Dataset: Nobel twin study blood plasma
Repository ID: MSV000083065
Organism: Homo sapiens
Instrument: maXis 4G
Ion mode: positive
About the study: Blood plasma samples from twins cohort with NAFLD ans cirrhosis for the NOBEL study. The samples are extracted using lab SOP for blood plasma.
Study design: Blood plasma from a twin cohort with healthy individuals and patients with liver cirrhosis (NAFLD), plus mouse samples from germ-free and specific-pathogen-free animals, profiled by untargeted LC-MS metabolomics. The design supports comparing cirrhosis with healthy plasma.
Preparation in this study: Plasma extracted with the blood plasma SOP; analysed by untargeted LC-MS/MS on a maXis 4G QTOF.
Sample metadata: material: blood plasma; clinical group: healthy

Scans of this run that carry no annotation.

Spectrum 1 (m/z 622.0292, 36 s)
x:622.034 h:1.00
x:540.007 h:0.10
x:288.926 h:0.05
x:413.983 h:0.05
x:245.937 h:0.04
x:331.950 h:0.04
x:212.914 h:0.04
x:225.929 h:0.04
x:352.955 h:0.04
x:476.004 h:0.04
x:149.020 h:0.04
x:250.917 h:0.04
x:228.909 h:0.04
x:243.945 h:0.03
x:287.946 h:0.03
x:247.937 h:0.03
x:203.050 h:0.03
x:477.978 h:0.03
x:289.945 h:0.03
x:351.967 h:0.03
x:154.083 h:0.03
x:558.019 h:0.03

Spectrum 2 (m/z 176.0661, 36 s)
x:176.065 h:1.00
x:165.034 h:0.15
x:84.958 h:0.15
x:106.991 h:0.15
x:128.987 h:0.11
x:130.982 h:0.11
x:159.076 h:0.10
x:157.104 h:0.10
x:158.088 h:0.10
x:114.983 h:0.09
x:83.023 h:0.09
x:133.926 h:0.08
x:169.947 h:0.08
x:133.908 h:0.08
x:146.997 h:0.08
x:158.066 h:0.07
x:156.973 h:0.07
x:147.987 h:0.06

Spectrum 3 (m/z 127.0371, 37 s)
x:127.037 h:1.00
x:84.960 h:0.18
x:86.061 h:0.07
x:96.033 h:0.05
x:81.033 h:0.04
x:121.985 h:0.04
x:109.031 h:0.03
x:90.904 h:0.03
x:83.019 h:0.02
x:120.982 h:0.02

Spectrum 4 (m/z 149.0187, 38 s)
x:149.019 h:1.00
x:104.053 h:0.39
x:133.030 h:0.19
x:119.020 h:0.16
x:120.053 h:0.13
x:94.990 h:0.13
x:84.961 h:0.12
x:131.929 h:0.11
x:134.039 h:0.11
x:101.011 h:0.08
x:129.950 h:0.08

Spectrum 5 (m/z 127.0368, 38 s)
x:127.038 h:1.00
x:84.957 h:0.22
x:109.031 h:0.12
x:112.036 h:0.10
x:86.060 h:0.07
x:93.011 h:0.07
x:111.054 h:0.05

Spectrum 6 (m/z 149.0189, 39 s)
x:149.020 h:1.00
x:131.051 h:0.20
x:104.053 h:0.14
x:88.949 h:0.11
x:107.084 h:0.09
x:127.038 h:0.09
x:116.974 h:0.08
x:131.083 h:0.07
x:128.954 h:0.06
x:130.050 h:0.06
x:133.038 h:0.06
x:104.864 h:0.05
x:134.032 h:0.05
x:108.912 h:0.04

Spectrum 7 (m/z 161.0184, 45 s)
x:161.020 h:1.00
x:141.959 h:0.39
x:84.960 h:0.28
x:145.033 h:0.27
x:120.081 h:0.24
x:146.034 h:0.23
x:131.972 h:0.17
x:136.952 h:0.17
x:113.959 h:0.14
x:105.001 h:0.13
x:142.093 h:0.13
x:106.992 h:0.12
x:103.041 h:0.12
x:116.049 h:0.11
x:118.067 h:0.11
x:85.026 h:0.10
x:91.037 h:0.10
x:105.033 h:0.10
x:143.003 h:0.10
x:118.947 h:0.10
x:117.056 h:0.09
x:97.968 h:0.09

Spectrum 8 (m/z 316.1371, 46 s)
x:316.140 h:1.00
x:298.127 h:0.12
x:159.999 h:0.09
x:119.053 h:0.08
x:132.102 h:0.07
x:154.086 h:0.07
x:86.095 h:0.06
x:268.136 h:0.06
x:161.030 h:0.06
x:202.066 h:0.06
x:177.107 h:0.06
x:126.104 h:0.05
x:190.042 h:0.05
x:230.037 h:0.05
x:255.154 h:0.05
x:203.051 h:0.05
x:215.058 h:0.05
x:204.079 h:0.05
x:186.047 h:0.05
x:196.059 h:0.05
x:147.955 h:0.05
x:181.058 h:0.05

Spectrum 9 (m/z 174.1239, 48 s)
x:174.124 h:1.00
x:130.094 h:0.10
x:111.009 h:0.09
x:143.082 h:0.09
x:109.965 h:0.07
x:100.991 h:0.06
x:156.955 h:0.06
x:157.097 h:0.06
x:115.022 h:0.06
x:131.914 h:0.06
x:130.969 h:0.06
x:87.042 h:0.05
x:113.059 h:0.05
x:115.075 h:0.05
x:98.958 h:0.04
x:152.952 h:0.04

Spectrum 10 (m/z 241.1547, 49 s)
x:241.154 h:1.00
x:237.038 h:0.11
x:159.966 h:0.10
x:113.073 h:0.10
x:193.968 h:0.09
x:219.018 h:0.09
x:153.012 h:0.09
x:129.018 h:0.08
x:181.088 h:0.08
x:217.035 h:0.08
x:201.094 h:0.08
x:214.938 h:0.08
x:194.074 h:0.08
x:182.080 h:0.07
x:84.960 h:0.07
x:196.096 h:0.07

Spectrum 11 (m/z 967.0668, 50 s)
x:922.009 h:1.00
x:923.020 h:0.16
x:161.016 h:0.15
x:789.982 h:0.13
x:243.003 h:0.11
x:693.682 h:0.10
x:827.450 h:0.10
x:412.835 h:0.10
x:851.043 h:0.09
x:481.148 h:0.09
x:566.967 h:0.08
x:902.511 h:0.08
x:807.409 h:0.08
x:433.945 h:0.08
x:609.820 h:0.08
x:203.054 h:0.08
x:227.917 h:0.08
x:210.019 h:0.07
x:659.426 h:0.07
x:748.969 h:0.07
x:583.967 h:0.07
x:177.985 h:0.07

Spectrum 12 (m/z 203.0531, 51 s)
x:203.052 h:1.00
x:84.959 h:0.35
x:86.096 h:0.26
x:141.957 h:0.23
x:159.973 h:0.20
x:179.003 h:0.18
x:160.967 h:0.15
x:118.944 h:0.12
x:158.116 h:0.12
x:160.993 h:0.10
x:136.958 h:0.10
x:184.104 h:0.09
x:161.014 h:0.09
x:178.978 h:0.08
x:137.085 h:0.08
x:189.071 h:0.08
x:100.936 h:0.08
x:142.958 h:0.07
x:151.029 h:0.07
x:128.936 h:0.06
x:144.007 h:0.06
x:132.970 h:0.06
